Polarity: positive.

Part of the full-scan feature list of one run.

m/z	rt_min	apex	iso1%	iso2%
1130.098	4.95	7.8e1	113	-
743.079	4.95	7.8e1	-	-
379.045	4.95	6.3e1	-	-
1129.113	4.95	6.2e1	-	-
864.963	4.95	6.0e1	-	-
806.062	4.95	5.8e1	-	-
723.040	4.95	5.7e1	-	-
811.050	4.95	4.3e1	-	-
858.977	4.95	3.5e1	-	-
584.971	4.95	3.1e1	-	-
397.003	4.97	7.1e2	21	44
436.014	4.97	1.7e2	-	-
435.024	4.97	1.7e2	-	-
325.055	4.97	1.4e2	19	-
363.068	4.97	9.5e1	-	-
111.019	4.97	3.0e1	-	-
178.035	4.98	3.1e2	-	-
1181.294	4.98	5.8e1	75	-
114.037	5.00	1.7e2	-	-
449.104	5.03	9.5e1	-	-
394.042	5.03	5.8e1	-	-
140.953	5.03	4.1e1	-	-
140.990	5.07	4.9e1	-	-
355.121	5.07	4.4e1	-	-
353.019	5.08	3.8e1	-	-
141.959	5.14	4.9e1	-	-
394.047	5.14	4.4e1	-	-
353.014	5.14	3.2e1	-	-
111.018	5.19	6.3e1	-	-
112.017	5.19	3.8e1	-	-
145.955	5.20	5.7e1	-	-
101.966	5.20	3.6e1	-	-
145.953	5.31	5.2e1	-	-
133.974	5.31	4.1e1	-	-
140.992	5.36	5.8e1	-	-
575.172	5.41	8.5e2	35	-
465.094	5.41	1.9e2	-	-
592.176	5.41	1.4e2	-	-
443.044	5.41	1.4e2	-	-
140.951	5.41	5.3e1	-	-
484.071	5.41	4.7e1	-	-
133.977	5.46	3.6e1	-	-
125.964	5.46	3.1e1	-	-
142.985	5.46	3.0e1	-	-
139.988	5.51	4.0e1	-	-
154.967	5.51	3.5e1	-	-
154.970	5.56	4.0e1	-	-
141.956	5.63	3.9e1	-	-
202.124	5.68	4.9e2	-	-
576.170	5.68	3.0e1	-	-
184.987	5.70	5.3e1	-	-
101.965	5.71	4.3e1	-	-
369.116	5.73	1.9e2	22	-
145.955	5.73	6.5e1	13	17
111.018	5.73	6.2e1	-	-
207.064	5.75	8.3e1	17	-
138.980	5.82	6.2e1	-	-
125.963	5.82	3.0e1	-	-
111.018	5.92	6.1e1	-	-
138.979	5.95	6.2e1	-	-
143.959	5.97	1.3e2	-	-
184.986	5.99	6.6e1	-	-
141.961	5.99	5.5e1	-	-
337.102	6.00	4.1e1	-	-
534.040	6.02	2.9e2	-	-
536.038	6.02	2.1e2	-	-
355.117	6.02	1.2e2	-	-
398.166	6.02	1.0e2	-	-
550.036	6.02	5.2e1	-	-
545.058	6.02	2.9e1	-	-
186.984	6.04	3.8e1	-	-
252.107	6.04	3.7e1	-	-
140.955	6.07	4.8e1	-	-
137.964	6.07	4.3e1	-	-
111.017	6.14	5.7e1	-	-
137.967	6.16	4.1e1	-	-
115.964	6.17	1.9e2	-	-
158.961	6.17	8.6e1	-	-
575.176	6.17	6.9e1	-	-
207.066	6.21	8.3e1	-	-
139.989	6.21	3.5e1	-	-
141.959	6.31	5.4e1	-	-
133.975	6.31	4.4e1	-	-
186.960	6.33	5.8e1	-	-
543.203	6.34	9.1e1	42	-
191.144	6.34	3.8e1	-	-
117.960	6.36	9.2e1	-	-
397.038	6.36	5.5e1	-	-
125.965	6.38	3.3e1	-	-
154.968	6.46	4.2e1	-	-
101.965	6.48	4.6e1	-	-
140.992	6.51	6.3e1	-	-
111.018	6.55	9.7e1	-	-
112.016	6.55	3.5e1	-	-
829.310	6.63	7.8e1	-	-
139.986	6.63	3.9e1	-	-
184.985	6.78	6.4e1	-	-
111.018	6.85	1.3e2	-	-
112.014	6.85	4.1e1	-	-
137.964	6.89	4.7e1	-	-
186.967	6.90	6.2e1	-	-
139.989	6.90	4.3e1	-	-
138.979	6.97	6.4e1	-	-
140.952	6.97	4.7e1	-	-
114.966	6.97	3.0e1	-	-
141.957	7.04	4.5e1	-	-
158.961	7.06	8.8e1	-	-
140.951	7.11	4.6e1	-	-
141.962	7.21	5.3e1	-	-
112.014	7.29	3.9e1	-	-
133.975	7.33	4.5e1	-	-
154.967	7.33	3.2e1	-	-
139.987	7.38	3.6e1	-	-
137.965	7.43	5.2e1	-	-
140.989	7.48	6.0e1	-	-
139.990	7.50	3.0e1	-	-
125.965	7.58	3.6e1	-	-
140.952	7.60	6.0e1	-	-
139.988	7.60	4.1e1	-	-
145.952	7.63	6.1e1	-	-
111.018	7.70	9.8e1	-	-
112.016	7.70	4.2e1	-	-
140.950	7.72	4.2e1	-	-
186.985	7.77	3.9e1	-	-
140.993	7.84	6.0e1	-	-
125.965	7.87	3.4e1	-	-
141.958	7.92	5.5e1	-	-
112.015	7.96	3.9e1	-	-
111.018	7.97	1.0e2	-	-
111.018	8.06	9.0e1	-	-
140.991	8.14	5.6e1	-	-
139.987	8.14	3.8e1	-	-
141.961	8.18	4.3e1	-	-
138.979	8.20	6.9e1	-	-
228.195	8.23	4.9e1	-	-
158.961	8.26	8.1e1	-	-
117.960	8.28	9.3e1	-	-
184.987	8.28	6.3e1	-	-
234.097	8.30	7.8e1	-	-
141.961	8.31	6.1e1	-	-
140.953	8.33	5.2e1	-	-
186.968	8.40	5.6e1	-	-
141.958	8.43	4.8e1	-	-
182.961	8.43	3.0e1	-	-
111.018	8.47	1.2e2	-	-
112.016	8.47	4.6e1	-	-
154.966	8.49	2.9e1	-	-
100.012	8.62	6.2e1	-	-
184.985	8.64	5.8e1	18	-
139.989	8.72	3.8e1	-	-
112.015	8.88	3.2e1	-	-
140.995	8.91	5.2e1	-	-
140.991	8.93	5.0e1	-	-
184.985	8.94	5.7e1	-	-
323.041	8.98	9.3e1	-	-
267.119	8.98	7.2e1	-	-
404.205	9.00	1.6e2	26	-
489.107	9.00	1.4e2	-	-
419.222	9.00	5.0e1	-	-
281.100	9.00	4.2e1	-	-
369.170	9.00	3.7e1	-	-
409.158	9.03	3.6e1	-	-
141.959	9.08	5.0e1	-	-
488.265	9.10	9.5e1	-	-
409.166	9.10	3.4e1	-	-
474.246	9.11	1.9e2	31	-
790.375	9.11	6.3e1	42	-
387.175	9.13	1.1e3	29	6
121.065	9.13	1.9e2	10	-
418.220	9.13	1.7e2	-	-
466.220	9.13	1.5e2	33	-
489.102	9.13	1.3e2	31	50
105.070	9.13	1.1e2	12	-
267.122	9.13	7.4e1	-	-
475.256	9.13	5.1e1	-	-
489.256	9.13	4.7e1	-	-
486.097	9.13	4.3e1	-	-
325.040	9.15	4.4e1	-	-
154.967	9.15	3.2e1	-	-
432.234	9.17	5.0e1	-	-
467.221	9.17	4.6e1	-	-
222.052	9.17	3.6e1	28	-
140.989	9.20	5.4e1	-	-
138.979	9.25	6.2e1	-	-
145.955	9.25	6.2e1	-	-
101.507	9.25	5.4e1	-	-
139.984	9.25	4.0e1	-	-
111.018	9.27	1.1e2	-	-
112.016	9.27	4.1e1	-	-
158.964	9.28	6.2e1	-	-
140.994	9.32	5.1e1	-	-
140.954	9.40	4.2e1	-	-
145.957	9.45	4.9e1	-	-
186.957	9.45	3.1e1	-	-
145.954	9.49	7.0e1	-	-
184.986	9.54	6.0e1	-	-
112.016	9.59	4.9e1	17	-
139.989	9.59	3.8e1	-	-
141.961	9.62	4.3e1	-	-
113.964	9.66	6.9e1	-	-
140.995	9.74	5.0e1	-	-
137.965	9.78	3.8e1	-	-
111.018	9.79	1.0e2	-	-
138.978	9.81	5.8e1	-	-
243.887	9.81	3.3e1	-	-
140.990	9.93	5.1e1	-	-
139.988	10.00	3.4e1	-	-
186.982	10.02	3.2e1	-	-
141.959	10.07	4.8e1	-	-
253.213	10.15	5.4e1	-	-
112.016	10.17	3.5e1	-	-
184.982	10.29	4.9e1	-	-
101.966	10.36	3.7e1	-	-
137.966	10.39	3.3e1	-	-
243.884	10.39	3.1e1	-	-
140.989	10.42	6.2e1	-	-
139.987	10.42	3.7e1	-	-
181.121	10.44	2.9e1	-	-
113.963	10.46	5.1e1	-	-
354.282	10.49	7.9e1	23	-
140.952	10.53	3.2e1	-	-
368.302	10.54	2.9e1	-	-
133.973	10.56	3.1e1	-	-
145.955	10.59	6.2e1	-	-
112.015	10.66	4.6e1	-	-
243.882	10.70	3.0e1	-	-
139.989	10.71	3.7e1	-	-
111.018	10.83	1.6e2	-	-
112.015	10.83	6.7e1	-	-
140.994	10.83	4.3e1	-	-
243.885	10.83	3.9e1	-	-
139.986	10.85	3.7e1	-	-
113.964	10.87	5.8e1	-	-
101.009	11.04	4.7e1	-	-
137.965	11.09	3.1e1	-	-
186.973	11.14	3.2e1	-	-
100.508	11.24	2.6e2	-	-
111.017	11.24	1.6e2	-	-
112.016	11.24	7.5e1	-	-
117.960	11.34	7.1e1	-	-
133.976	11.36	4.1e1	-	-
140.992	11.38	4.4e1	-	-
138.979	11.39	6.4e1	-	-
243.882	11.39	3.5e1	-	-
139.988	11.43	3.8e1	-	-
186.978	11.55	3.9e1	-	-
184.985	11.68	5.4e1	17	56
141.958	11.75	3.8e1	-	-
140.991	11.77	6.0e1	-	-
145.955	11.85	5.6e1	-	-
111.017	11.87	1.3e2	-	-
112.016	11.87	4.6e1	-	-
528.407	11.92	4.2e1	17	-
133.974	11.95	5.3e1	-	-
184.984	11.95	4.6e1	-	-
101.965	11.95	4.1e1	-	-
158.964	11.97	2.9e1	-	-
141.960	11.99	3.9e1	-	-
243.888	12.12	3.7e1	-	-
186.980	12.16	3.3e1	-	-
139.988	12.21	3.4e1	-	-
140.995	12.24	5.0e1	-	-
140.992	12.38	6.2e1	-	-
111.017	12.41	1.2e2	-	-
112.016	12.41	5.7e1	15	-
371.101	12.46	1.3e2	-	-
297.082	12.48	6.5e1	-	-
372.100	12.48	5.3e1	-	-
149.022	12.53	5.8e1	-	-
112.016	12.60	4.1e1	-	-
145.955	12.62	5.1e1	-	-
243.885	12.67	3.9e1	-	-
184.985	12.69	5.6e1	-	-
138.979	12.77	6.0e1	-	-
139.989	12.86	3.5e1	-	-
182.964	12.86	3.3e1	-	-
133.973	12.87	4.1e1	-	-
186.979	12.87	3.0e1	-	-
112.016	12.96	4.3e1	-	-
138.979	13.09	6.2e1	-	-
243.884	13.09	3.8e1	-	-
184.986	13.16	5.4e1	-	-
133.976	13.18	3.4e1	-	-
138.980	13.25	5.2e1	-	-
182.963	13.30	4.2e1	-	-
186.982	13.30	3.0e1	-	-
182.960	13.33	3.7e1	-	-
140.990	13.35	5.5e1	-	-
112.016	13.38	4.9e1	-	-
133.976	13.42	3.8e1	-	-
243.884	13.48	3.2e1	-	-
139.987	13.48	3.1e1	-	-
639.278	13.50	5.1e1	-	-
746.570	13.54	3.7e1	-	-
112.015	13.55	4.1e1	-	-
113.964	13.55	3.9e1	-	-
570.454	13.67	3.6e1	-	-
746.564	13.71	5.7e1	-	-
111.018	13.74	1.5e2	-	-
112.017	13.74	6.2e1	-	-
702.532	13.77	6.7e1	42	-
746.557	13.77	5.9e1	45	-
184.986	13.86	3.9e1	15	54
243.882	13.88	4.5e1	-	-
614.479	13.89	6.6e1	-	-
182.961	13.89	3.8e1	-	-
570.455	13.93	6.4e1	37	-
614.487	13.93	5.8e1	-	-
101.966	13.98	3.0e1	-	-
463.130	14.01	1.6e2	29	29
371.100	14.01	9.3e1	-	-
526.429	14.01	5.8e1	-	-
167.053	14.01	3.0e1	-	-
445.117	14.03	2.4e2	40	28
297.084	14.03	7.4e1	29	-
495.169	14.03	5.4e1	-	-
496.167	14.03	4.7e1	-	-
702.539	14.05	6.1e1	43	-
138.978	14.06	4.3e1	-	-
243.883	14.08	4.0e1	-	-
658.509	14.11	6.5e1	35	-
614.488	14.15	5.5e1	41	-
111.017	14.16	1.2e2	-	-
182.961	14.16	4.4e1	-	-
112.015	14.18	4.8e1	-	-
184.983	14.18	4.3e1	-	-
184.985	14.22	3.7e1	-	-
570.456	14.23	6.5e1	28	12
140.995	14.23	3.0e1	-	-
526.427	14.25	6.2e1	28	-
427.373	14.27	3.1e1	-	-
482.402	14.32	3.4e1	-	-
182.959	14.39	3.5e1	-	-
182.963	14.40	4.5e1	-	-
614.483	14.45	3.0e1	-	-
256.264	14.61	5.9e1	-	-
243.886	14.61	4.2e1	-	-
637.309	14.64	4.9e1	-	-
143.958	14.74	4.7e1	-	-
270.277	14.78	7.6e1	-	-
282.276	14.86	4.0e1	-	-
143.961	15.00	6.7e1	-	-
621.266	15.05	1.7e2	40	-
620.261	15.05	6.9e1	-	-
143.960	15.13	6.4e1	-	-
138.978	15.13	6.2e1	-	-
115.964	15.15	1.1e2	-	-
243.884	15.15	6.0e1	-	-
117.960	15.15	5.4e1	-	-
133.975	15.15	4.4e1	-	-
113.965	15.15	3.3e1	-	-
111.017	15.24	1.3e2	-	-
669.287	15.24	8.1e1	41	14
182.961	15.24	5.2e1	-	-
101.009	15.25	3.9e1	-	-
554.169	15.29	1.3e2	-	-
568.192	15.29	9.2e1	-	-
555.174	15.29	8.4e1	-	-
569.189	15.29	6.0e1	-	-
373.097	15.29	4.8e1	-	-
621.264	15.29	3.5e1	-	-
570.190	15.30	4.6e1	-	-
101.507	15.30	3.8e1	-	-
133.973	15.32	3.3e1	-	-
141.961	15.35	3.0e1	-	-
139.985	15.35	2.9e1	-	-
112.016	15.39	5.4e1	-	-
271.269	15.46	7.0e2	23	-
256.264	15.46	4.7e1	-	-
338.340	15.66	3.2e2	23	5
384.344	15.66	2.0e2	29	-
406.334	15.66	3.4e1	-	-
339.341	15.68	8.4e1	19	-
670.293	15.71	3.7e1	-	-
408.923	15.78	5.7e1	-	-
102.088	15.80	3.6e1	-	-
243.887	15.90	4.5e1	-	-
391.282	15.93	2.9e1	-	-
284.295	15.95	1.9e2	-	-
111.017	15.95	3.9e1	-	-
147.935	15.98	3.2e1	-	-
243.882	15.98	2.9e1	-	-
310.307	16.02	3.8e2	-	-
311.315	16.02	1.0e2	-	-
536.167	16.02	3.0e1	-	-
336.323	16.17	1.1e2	-	-
628.192	16.26	3.5e1	-	-
101.070	16.56	2.0e2	7	-
391.282	16.68	1.0e2	-	-
102.084	16.72	3.3e1	-	-
612.187	16.77	2.9e1	-	-
611.184	16.83	4.8e1	-	-
536.166	16.95	9.0e1	44	46
338.341	17.04	8.5e1	17	-
112.087	17.58	3.2e1	-	-
102.091	17.60	7.1e1	-	-
102.126	17.60	4.2e1	-	-
226.952	17.72	9.0e1	-	-
482.826	17.80	2.4e2	-	-
100.508	17.82	6.5e2	-	-
